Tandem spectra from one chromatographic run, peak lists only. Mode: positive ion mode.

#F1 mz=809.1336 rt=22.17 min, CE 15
809.126:100 193.046:38 149.023:19 237.073:18 237.085:15 479.077:9 301.142:8 599.109:8 800.838:7 594.532:6 784.268:6 563.500:6 784.453:6 599.597:5 193.082:5 235.053:5 763.236:5 143.166:5 227.010:5 429.107:5 551.494:5 266.043:5 769.599:5 133.063:5 348.287:5 125.000:5 238.081:5 807.104:5

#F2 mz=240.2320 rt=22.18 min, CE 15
240.232:100 165.166:21 208.149:20 122.093:17 154.052:16 222.127:15 223.121:15 126.093:14 154.837:14 153.071:13 167.067:13 151.093:13 183.109:11 156.083:11 170.070:11 175.029:11 227.120:11 111.055:10 117.979:10

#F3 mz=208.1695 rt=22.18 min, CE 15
192.139:100 208.170:91 193.144:58 178.123:40 177.114:23 176.108:18 162.093:13 179.126:9 135.043:9 165.113:7 193.168:7 162.088:6 163.099:6 163.095:4 134.063:4 119.016:4

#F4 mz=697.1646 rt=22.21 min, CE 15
697.172:100 697.156:72 561.367:18 537.145:12 111.857:11 237.076:11 621.156:11 194.055:10 230.066:10 255.953:10 105.123:9 677.387:9 260.244:9 202.985:9 254.264:9 527.350:9 605.781:9 123.977:9 561.525:8 387.403:8 375.081:8 505.366:8 604.669:8 613.895:8 686.274:8 115.142:7 497.084:7 620.457:7

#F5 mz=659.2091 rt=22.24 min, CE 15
149.024:100 193.050:62 659.209:61 341.067:19 385.091:16 121.029:14 150.026:9 109.101:8 341.058:8 194.051:7 533.099:7 533.110:7 237.076:7 301.143:7 257.114:5 493.183:5 342.068:4

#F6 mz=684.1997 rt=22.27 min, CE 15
341.016:100 221.085:53 429.087:44 342.016:37 207.032:36 355.068:33 266.997:31 281.050:30 430.086:26 147.065:23 343.014:20 400.982:13 356.070:12 431.083:11 684.203:11 222.086:9 324.981:9 577.130:9 357.066:9 225.044:8 267.997:7 401.982:6 223.083:6 359.028:6 149.047:5 223.064:5 431.091:5 209.030:5

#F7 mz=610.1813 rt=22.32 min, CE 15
355.069:100 266.999:67 281.051:57 221.085:46 356.070:24 147.065:23 400.981:17 267.999:16 357.071:15 282.050:15 326.965:13 268.996:12 222.085:11 193.050:9 283.049:9 250.966:8 415.035:8 207.033:7 473.336:7 384.953:6 265.019:6 149.047:6 401.980:6 400.991:5 610.174:5 148.067:5 285.007:5 223.084:5

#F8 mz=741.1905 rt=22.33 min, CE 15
149.023:100 193.050:61 341.064:39 741.187:33 109.102:31 237.076:19 301.139:17 150.029:16 467.173:11 238.080:11 575.256:10 257.115:10 267.000:9 121.030:9 548.712:9 149.058:7 331.359:7 405.132:7 705.244:7 301.149:7 467.157:7 219.955:6 424.026:6 194.050:6 241.117:6 511.186:6 681.200:6 627.785:5

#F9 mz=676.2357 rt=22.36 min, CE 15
659.208:100 149.024:85 193.049:74 385.090:48 341.064:39 301.143:36 660.212:29 533.102:20 386.093:14 493.184:13 121.029:12 109.101:12 194.052:11 661.216:10 257.115:10 641.196:9 342.068:8 642.197:7 150.028:6 239.106:5 534.113:4 641.212:4 258.120:4

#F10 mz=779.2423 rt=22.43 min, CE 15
779.245:100 207.064:7 149.025:6 106.119:5 509.456:4 561.439:4 555.753:4 602.747:4 264.750:4 432.881:4 439.120:4 602.276:4 646.924:4 766.928:3 391.866:3 191.785:3 513.331:3 719.871:3 222.144:3 534.600:3 634.351:3 712.856:3 746.240:3 115.044:3 622.180:3 758.317:3 269.334:3 283.268:3

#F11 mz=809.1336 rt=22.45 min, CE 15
809.136:100 193.050:37 237.073:20 149.025:17 807.127:13 766.247:10 638.547:9 537.475:8 537.501:8 730.192:7 266.960:7 385.092:6 233.189:6 605.297:6 481.192:5 791.198:5 430.246:5 523.475:5 524.487:5 413.167:5 807.233:5 760.682:4 772.168:4 105.030:4 443.878:4 606.900:4 400.379:4 429.106:4

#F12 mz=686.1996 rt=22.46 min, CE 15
343.014:100 341.018:81 342.019:73 207.033:59 355.066:37 431.084:35 221.083:34 356.067:33 357.067:31 430.083:30 208.033:26 267.997:26 281.050:25 429.085:24 147.064:22 686.198:22 282.050:20 147.069:20 266.996:19 268.996:19 221.089:19 149.024:18 342.011:18 577.129:18 223.080:18 325.988:17 222.083:16 400.983:15

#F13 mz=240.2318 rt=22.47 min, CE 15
240.230:100 225.104:13 196.085:11 151.086:9 200.145:9 224.109:7 190.993:7 135.069:6 200.098:6 195.113:6 207.010:5 169.079:5 214.133:5 184.175:5 111.094:4 138.131:4 188.062:4 195.061:4 201.169:4 211.092:4 117.070:4 164.968:4 173.101:4

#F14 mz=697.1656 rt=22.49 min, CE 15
697.167:100 311.296:14 237.077:14 577.124:14 561.373:10 405.249:9 193.047:9 600.381:8 254.112:8 448.010:7 561.386:7 405.076:7 473.874:6 271.177:6 643.110:6 373.063:6 498.695:6 552.219:6 193.051:6 125.168:6 335.929:6 154.197:6 322.280:5 401.947:5 458.518:5 167.928:5 230.764:5 339.169:5

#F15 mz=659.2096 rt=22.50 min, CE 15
149.024:100 193.049:77 659.206:68 341.065:26 121.029:17 385.092:12 533.101:11 109.102:9 301.142:8 257.115:7 150.026:7 237.075:6 493.183:6 342.064:5 313.071:4 467.168:4 139.040:3 194.057:3 386.100:3 301.135:3

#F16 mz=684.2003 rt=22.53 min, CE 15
341.018:100 221.084:45 207.031:34 429.084:30 355.069:29 429.092:26 147.066:25 281.049:24 430.087:24 266.996:24 267.003:20 342.014:19 342.022:19 343.017:16 324.986:15 431.083:11 400.983:10 356.073:8 268.001:7 357.064:7 356.063:6 149.045:6 684.197:6 359.025:5 149.023:5 193.051:5 283.048:5 357.073:5

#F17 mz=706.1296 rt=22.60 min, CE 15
706.130:100 237.077:24 193.049:24 149.023:8 207.069:7 511.192:6 121.030:6 399.109:6 207.061:5 385.095:4 481.185:4 341.066:4 385.088:3 665.100:3 430.116:3 577.125:3 579.149:3 511.204:3 512.194:3 194.052:3 560.425:2 635.353:2 135.042:2 212.120:2 194.059:2 462.834:2 655.051:2 664.420:2

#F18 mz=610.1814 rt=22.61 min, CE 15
355.069:100 266.999:73 221.085:52 281.051:47 400.983:25 147.065:24 356.068:22 357.065:18 326.966:15 282.052:13 283.047:11 401.983:11 267.998:9 285.010:8 222.087:8 415.036:8 193.048:8 265.019:7 149.044:6 250.968:6 223.081:6 207.031:6 269.002:5 402.979:4 222.081:4 403.980:4 149.022:4 266.020:4

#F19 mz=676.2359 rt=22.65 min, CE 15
149.023:100 659.210:80 193.050:69 385.091:43 341.064:33 660.215:32 301.143:29 533.105:22 641.198:17 121.029:13 109.101:13 257.117:11 493.184:10 150.026:10 386.094:9 342.069:8 302.147:8 194.052:7 642.206:4 661.216:4 534.111:4 258.118:3

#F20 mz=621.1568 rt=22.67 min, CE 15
149.024:100 621.155:79 193.049:63 577.130:46 385.091:19 121.029:19 577.143:16 578.134:14 237.075:12 341.067:9 150.028:8 194.053:7 325.070:5 430.117:5 429.114:4 386.095:4 139.039:4 313.070:3 219.069:3

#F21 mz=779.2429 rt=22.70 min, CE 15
779.244:100 207.062:7 724.295:4 623.836:4 341.066:4 500.134:4 674.314:4 433.030:3 535.595:3 774.919:3 169.173:3 180.896:3 528.247:3 665.472:3 221.002:3 432.085:3 123.943:3 208.194:3 231.190:3 566.292:3 112.003:3 207.838:3 186.961:3 720.797:3 255.943:3 477.327:3 630.169:3 759.736:3

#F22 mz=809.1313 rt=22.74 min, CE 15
809.126:100 149.023:20 237.077:9 591.891:8 237.070:8 385.088:8 193.049:8 235.095:6 668.633:5 776.039:5 341.059:5 538.482:5 807.109:5 379.285:4 738.249:4 341.069:3 110.061:3 494.297:3 174.144:3 382.245:3 773.274:3 325.064:3 337.302:3 627.461:3 739.083:3 163.132:3 472.565:3 539.486:3

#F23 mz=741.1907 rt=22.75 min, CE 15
149.023:100 193.049:56 741.189:42 121.027:24 341.060:23 341.070:18 467.167:18 301.141:16 342.070:12 257.120:9 423.139:8 237.080:8 319.154:8 150.027:8 139.038:8 513.198:7 511.195:6 194.055:6 238.074:5 529.058:5 575.254:5 449.164:5 167.088:5 341.017:5 325.071:5 109.098:5 430.120:5 302.145:4

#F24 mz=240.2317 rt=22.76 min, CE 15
240.232:100 184.117:37 134.095:23 159.103:23 181.167:23 107.087:22 143.118:21 131.058:20 152.058:18 106.030:16 106.042:16 124.099:16 226.082:16 182.187:15 109.100:14 170.193:14 178.970:14 185.083:14 212.102:14 216.113:14 179.064:13 122.153:13 108.056:12 171.188:12 124.088:11 149.009:11 225.092:11 112.108:10

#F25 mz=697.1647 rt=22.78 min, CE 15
697.166:100 561.383:9 193.051:8 409.208:7 429.119:7 311.292:6 672.567:6 311.299:6 289.722:6 312.297:5 412.056:5 575.379:5 230.149:5 678.037:5 439.891:5 220.832:4 149.021:4 129.883:4 577.148:4 582.835:4 652.507:4 297.736:4 564.277:4 123.940:4 281.111:4 329.026:4 390.282:4 424.652:4

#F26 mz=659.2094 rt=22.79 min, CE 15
149.023:100 193.049:72 659.210:68 341.064:35 121.029:17 150.027:11 533.107:10 109.100:9 385.093:8 257.116:8 194.052:7 301.142:6 342.068:6 237.072:5 325.067:5 385.083:4 139.039:3

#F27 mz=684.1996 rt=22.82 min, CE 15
341.017:100 429.088:45 221.084:36 355.069:32 266.999:28 207.032:26 342.017:26 147.066:22 281.052:22 343.013:17 324.985:16 684.200:16 431.084:14 400.983:12 430.091:12 356.072:9 430.082:8 149.047:6 149.024:6 208.035:5 295.103:5 222.084:5 356.063:5 193.052:4 401.989:4 148.064:4 432.085:4 282.052:4

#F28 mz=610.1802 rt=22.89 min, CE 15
355.069:100 266.999:88 281.051:52 356.068:47 221.083:37 147.066:31 221.088:23 400.982:22 357.070:18 267.998:17 282.050:14 326.964:12 268.997:11 222.086:10 149.024:9 207.032:9 265.019:8 358.066:7 401.980:7 610.173:7 283.047:6 285.010:6 149.043:5 415.036:5 149.047:4 402.977:4 473.344:4 610.187:4

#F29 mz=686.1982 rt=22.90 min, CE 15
221.084:100 341.017:90 207.032:78 342.018:75 343.013:74 431.085:63 430.090:57 281.050:51 267.000:47 343.021:41 429.089:39 357.062:38 147.065:34 686.198:32 355.069:30 344.014:29 356.071:29 149.043:27 222.089:18 268.004:17 268.992:16 269.002:16 357.071:16 209.031:14 149.020:14 109.103:13 282.053:13 148.065:12

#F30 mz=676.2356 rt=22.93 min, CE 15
659.209:100 149.023:84 193.050:71 385.090:52 660.212:36 341.065:35 301.142:31 533.105:19 257.116:15 121.028:12 493.183:12 641.197:11 109.101:11 150.027:10 386.096:9 194.053:7 661.217:6 302.149:6 642.203:5 239.106:4 342.072:4 386.085:3 342.065:3 387.095:3 302.141:3

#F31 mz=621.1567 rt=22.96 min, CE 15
149.023:100 193.050:82 621.152:61 577.129:56 621.164:51 121.029:28 385.090:22 237.075:17 578.127:12 341.063:11 150.027:9 578.139:8 325.068:7 429.115:6 194.055:5 579.137:5 147.047:4 411.103:3

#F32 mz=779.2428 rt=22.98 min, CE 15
779.239:100 624.889:6 207.064:6 180.843:6 675.769:5 607.527:5 763.654:5 452.335:5 725.100:4 390.228:4 739.237:4 654.553:4 282.181:4 702.617:4 679.314:4 260.748:4 759.503:4 119.871:4 412.977:3 263.843:3 642.326:3 368.344:3 509.106:3 382.707:3 473.825:3 295.190:3 480.737:3 683.207:3

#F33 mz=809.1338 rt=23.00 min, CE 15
809.133:100 193.049:13 149.024:10 341.062:6 237.073:6 598.201:5 191.032:4 723.694:4 283.263:4 734.410:4 135.046:4 625.612:4 738.161:4 807.131:3 161.135:3 777.764:3 384.273:3 151.077:3 251.178:3 252.090:3 733.120:3 334.306:3 647.197:3 367.094:3 386.100:3 697.263:3 343.076:3 352.329:3

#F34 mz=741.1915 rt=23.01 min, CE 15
149.023:100 193.049:48 741.187:22 741.202:21 237.076:17 301.146:13 109.101:12 423.141:12 467.171:11 605.421:9 239.106:8 121.029:8 341.061:7 257.113:7 681.185:6 341.068:6 301.139:6 481.179:6 163.040:5 163.124:5 319.159:5 194.049:5 132.053:5 133.029:4 257.122:4 135.116:4 302.144:4 532.241:4

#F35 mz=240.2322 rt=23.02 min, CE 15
240.235:100 123.118:24 215.088:21 128.063:20 223.146:20 149.104:16 213.113:16 212.077:15 100.052:15 211.107:14 107.085:12 164.130:12 158.071:12 156.090:12 111.053:11 120.054:11 152.061:11 227.109:11 173.130:11 196.955:11 199.120:10 210.083:10 109.100:10 126.057:9 161.109:9 205.112:9 160.089:9 167.083:9

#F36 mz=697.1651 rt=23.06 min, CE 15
697.166:100 311.294:21 312.298:11 193.052:7 429.121:7 187.830:7 561.380:7 237.204:6 573.340:6 177.053:6 219.201:6 477.412:6 241.304:6 375.800:6 664.398:5 149.026:5 143.127:5 420.044:5 455.974:5 141.833:4 147.148:4 351.361:4 168.951:4 308.958:4 562.388:4 573.089:4 367.788:4 304.941:4

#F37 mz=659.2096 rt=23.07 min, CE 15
149.024:100 193.050:70 659.207:59 341.066:29 385.092:16 121.028:15 109.101:10 257.118:9 150.027:9 533.105:7 194.051:7 386.093:6 122.033:4 301.143:4 222.968:4 342.067:4 237.070:3

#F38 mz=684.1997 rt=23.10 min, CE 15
341.017:100 429.086:43 355.069:39 207.032:38 342.018:37 266.999:35 221.084:34 281.053:27 147.067:22 430.088:18 356.072:15 324.987:14 431.085:14 222.085:14 684.198:12 343.014:11 357.067:10 149.044:9 400.979:9 282.052:8 208.034:6 283.053:5 400.988:5 223.081:5 359.030:4 326.989:4 577.136:4 149.025:4

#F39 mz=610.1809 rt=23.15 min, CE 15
355.069:100 266.999:72 281.052:48 221.085:46 356.070:34 147.066:24 400.985:22 268.000:21 221.080:17 357.064:14 326.964:11 473.341:10 357.074:8 282.051:8 250.968:8 223.081:7 149.045:7 268.996:7 282.058:6 358.068:6 222.085:6 415.038:5 207.031:5 401.983:4 610.176:4 285.009:4 193.049:4 402.981:4

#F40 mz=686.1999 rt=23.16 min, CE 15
342.018:100 341.021:95 343.016:93 431.087:88 341.012:66 207.032:63 430.085:56 281.050:52 356.067:52 266.998:51 429.086:43 222.087:42 147.063:37 267.003:37 221.088:37 208.030:36 355.068:35 344.013:33 357.071:28 283.045:23 221.082:21 402.975:21 325.989:19 223.081:19 209.028:19 577.123:18 109.102:17 149.047:17

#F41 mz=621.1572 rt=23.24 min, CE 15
149.023:100 621.157:94 193.050:68 577.131:39 578.136:17 385.091:13 237.076:13 341.063:12 121.027:9 150.028:8 577.145:7 121.031:7 194.053:6 341.068:6 219.065:5 429.119:4 386.092:4 238.081:3

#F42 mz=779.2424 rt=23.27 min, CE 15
779.247:100 163.040:7 319.098:5 660.376:4 459.127:4 629.777:4 736.251:4 489.153:4 695.377:4 207.060:4 118.085:4 579.305:3 480.580:3 701.202:3 744.013:3 132.023:3 551.233:3 744.246:3 122.006:3 557.220:3 641.194:3 163.944:3 736.136:3 507.372:3 684.510:3 208.230:3 681.188:3 694.945:3

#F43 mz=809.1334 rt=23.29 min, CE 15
809.126:100 237.077:21 149.023:21 193.051:17 807.130:12 807.116:9 193.045:8 537.491:8 341.069:7 676.387:7 385.087:6 743.225:6 498.161:6 541.244:5 173.025:5 538.489:5 357.097:5 549.493:5 330.231:5 385.096:5 585.269:4 729.018:4 313.067:4 536.474:4 546.151:4 551.502:4 118.067:4 341.061:4

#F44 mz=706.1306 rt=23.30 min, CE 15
706.132:100 237.077:20 149.024:18 207.064:13 193.053:11 193.046:10 237.071:7 512.190:6 150.025:6 208.064:5 109.102:5 319.158:5 651.067:4 163.039:4 115.119:4 367.097:4 643.045:4 194.049:4 121.028:4 579.136:4 260.148:4 553.110:4 194.056:3 301.140:3 608.204:3 343.075:3 399.107:3 186.107:3

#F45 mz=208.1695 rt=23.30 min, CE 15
192.138:100 193.144:55 208.167:54 178.123:38 208.173:28 176.106:22 177.115:13 162.093:10 194.147:9 193.152:7 165.114:6 163.097:6 149.082:4 193.173:4 151.096:4 136.079:3 179.123:3

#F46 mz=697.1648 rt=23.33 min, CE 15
697.172:100 315.362:18 311.296:16 193.049:14 561.378:14 307.958:14 312.299:14 229.882:12 690.384:11 485.971:10 582.988:10 112.954:10 404.249:10 221.082:10 339.864:10 355.157:10 487.789:10 574.303:10 208.073:9 523.042:9 144.969:9 602.365:9 149.026:8 429.111:8 210.203:8 241.080:8 141.829:8 281.108:8

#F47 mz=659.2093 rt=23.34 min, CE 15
149.023:100 659.209:64 193.050:64 341.064:32 121.028:18 109.102:13 533.104:9 150.027:9 385.088:7 194.054:7 385.095:5 342.071:4 301.142:4 239.107:4 237.076:3 493.174:3 297.041:3

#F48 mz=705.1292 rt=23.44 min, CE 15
705.129:100 149.023:25 193.049:21 578.137:10 237.077:9 385.091:7 163.038:4 675.483:4 207.065:3 194.057:3 578.125:3 651.151:3 341.065:3 341.057:3 122.034:3 123.043:3 150.023:2 481.184:2 647.659:2 451.418:2 430.363:2 431.098:2 673.220:2 682.929:2 695.274:2 150.028:2 569.230:2 579.138:2

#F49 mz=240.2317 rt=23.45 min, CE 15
240.231:100 192.983:16 215.081:14 209.108:13 154.161:12 115.121:11 183.176:11 226.128:10 149.104:9 190.999:9 203.116:9 199.012:8 198.128:7 123.107:7 130.051:7 211.101:7 154.068:7 134.074:6 114.092:6 158.095:6 135.070:6 147.107:6 174.123:6 228.123:6 122.061:5 123.117:5 151.124:5

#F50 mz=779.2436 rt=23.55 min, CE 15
779.249:100 237.075:13 193.049:8 339.231:8 440.691:8 305.088:6 368.391:6 592.743:6 321.939:6 513.115:5 593.169:5 506.210:5 523.469:5 106.853:5 106.992:5 314.025:5 133.092:5 358.104:5 698.456:5 698.899:5 723.868:5 385.100:4 272.003:4 276.189:4 335.950:4 714.410:4 733.855:4 774.485:4

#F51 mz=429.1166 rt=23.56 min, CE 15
149.023:100 193.050:80 385.089:47 237.075:43 429.113:34 341.060:22 341.069:19 429.122:16 121.027:12 194.052:8 121.031:7 386.092:7 150.027:7 281.098:6 311.293:5 342.071:5 313.073:5 269.045:4 139.038:4 313.065:4 238.077:4 177.055:3

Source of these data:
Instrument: Waters SYNAPT G2-S
